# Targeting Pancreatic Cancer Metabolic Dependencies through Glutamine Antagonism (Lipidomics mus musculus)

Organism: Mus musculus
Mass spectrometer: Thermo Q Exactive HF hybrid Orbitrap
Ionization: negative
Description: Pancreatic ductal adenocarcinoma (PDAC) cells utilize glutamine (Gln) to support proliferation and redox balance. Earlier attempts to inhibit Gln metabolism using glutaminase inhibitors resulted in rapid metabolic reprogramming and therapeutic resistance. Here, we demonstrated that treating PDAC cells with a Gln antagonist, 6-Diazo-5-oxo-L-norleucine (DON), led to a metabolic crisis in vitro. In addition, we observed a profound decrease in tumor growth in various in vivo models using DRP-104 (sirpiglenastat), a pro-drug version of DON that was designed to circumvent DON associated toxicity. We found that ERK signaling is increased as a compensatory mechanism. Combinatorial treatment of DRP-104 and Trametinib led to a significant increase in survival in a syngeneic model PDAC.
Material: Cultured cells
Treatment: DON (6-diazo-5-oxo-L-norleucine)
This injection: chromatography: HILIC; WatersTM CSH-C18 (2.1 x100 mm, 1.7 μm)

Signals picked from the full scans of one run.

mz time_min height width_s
867.6596 14.12 2.3e4 12
466.3020 14.12 1.8e4 15
904.6654 14.12 1.8e4 8
789.4765 14.12 1.5e4 19
649.3735 14.12 9.6e3 11
367.1290 14.12 9.3e3 15
375.9848 14.12 6.7e3 11
762.5446 14.14 5.5e4 6
598.4971 14.14 4.8e4 6
439.2833 14.14 2.0e4 77
586.3268 14.14 1.6e4 52
681.5083 14.14 1.4e4 16
606.3240 14.14 1.2e4 25
645.5316 14.14 1.1e4 17
397.1079 14.14 9.6e3 12
435.3409 14.14 6.4e3 9
805.5351 14.16 5.6e4 6
892.5301 14.16 3.4e4 7
900.5287 14.16 3.0e4 6
433.2543 14.16 2.8e4 35
882.5013 14.16 2.0e4 6
482.3329 14.16 2.0e4 87
988.5488 14.16 1.9e4 6
650.5083 14.16 1.5e4 26
974.5334 14.16 1.2e4 6
770.5512 14.16 1.2e4 6
374.9919 14.16 8.3e3 19
1048.7949 14.16 8.1e3 6
517.3929 14.16 7.4e3 15
700.4465 14.16 7.0e3 10
667.5155 14.16 7.0e3 10
648.3709 14.19 2.7e4 72
909.5210 14.19 2.0e4 6
864.6126 14.19 1.8e4 6
472.2398 14.19 1.7e4 17
658.3665 14.19 1.5e4 42
843.6548 14.19 1.2e4 15
854.5825 14.19 1.1e4 10
583.2451 14.19 9.2e3 6
488.3166 14.19 8.5e3 11
447.2700 14.21 4.3e4 27
762.5658 14.21 4.2e4 6
858.5845 14.21 3.8e4 6
523.2561 14.21 1.2e4 17
407.1871 14.21 1.0e4 16
790.4788 14.21 6.8e3 12
535.5204 14.24 2.4e4 7
831.6212 14.24 1.5e4 7
529.2731 14.24 1.3e4 16
867.6322 14.24 1.3e4 26
883.6236 14.24 1.0e4 11
890.5501 14.24 9.4e3 5
381.2410 14.24 8.1e3 14
840.6126 14.26 5.4e4 10
966.6031 14.26 4.7e4 5
917.6130 14.26 4.6e4 7
936.6315 14.26 3.8e4 7
887.5755 14.26 3.8e4 5
952.5873 14.26 3.7e4 8
695.5036 14.26 3.4e4 7
483.3270 14.26 3.0e4 39
619.5530 14.26 2.8e4 10
922.6161 14.26 1.5e4 7
863.5306 14.26 1.2e4 10
748.4316 14.26 1.2e4 18
796.5978 14.26 7.9e3 18
896.6386 14.28 4.7e4 10
764.5600 14.28 4.7e4 5
952.6260 14.28 3.1e4 5
934.6156 14.28 2.4e4 7
838.5580 14.28 1.8e4 12
938.6109 14.28 1.5e4 7
992.6190 14.28 8.5e3 8
914.6107 14.30 4.5e4 5
855.6594 14.30 3.6e4 6
835.5829 14.30 2.3e4 5
808.5629 14.30 1.9e4 5
459.3266 14.30 1.5e4 11
434.9806 14.30 1.2e4 18
505.5778 14.30 8.8e3 17
910.6157 14.32 5.3e4 15
754.5531 14.32 5.0e4 7
794.7608 14.32 4.0e4 6
628.5521 14.32 3.4e4 4
868.6075 14.32 2.6e4 12
624.5580 14.32 2.0e4 10
450.2446 14.32 1.6e4 17
946.5753 14.32 1.2e4 10
505.1719 14.32 1.0e4 34
614.3908 14.32 8.6e3 15
383.1745 14.32 8.4e3 46
683.5055 14.32 6.8e3 13
1135.7187 14.34 2.5e4 7
1050.6220 14.34 1.9e4 6
805.0167 14.38 5.1e4 7
858.5849 14.38 4.2e4 6
1028.8628 14.38 3.8e4 7
944.5744 14.38 3.6e4 7
940.5875 14.38 3.1e4 7
971.5936 14.38 3.0e4 7
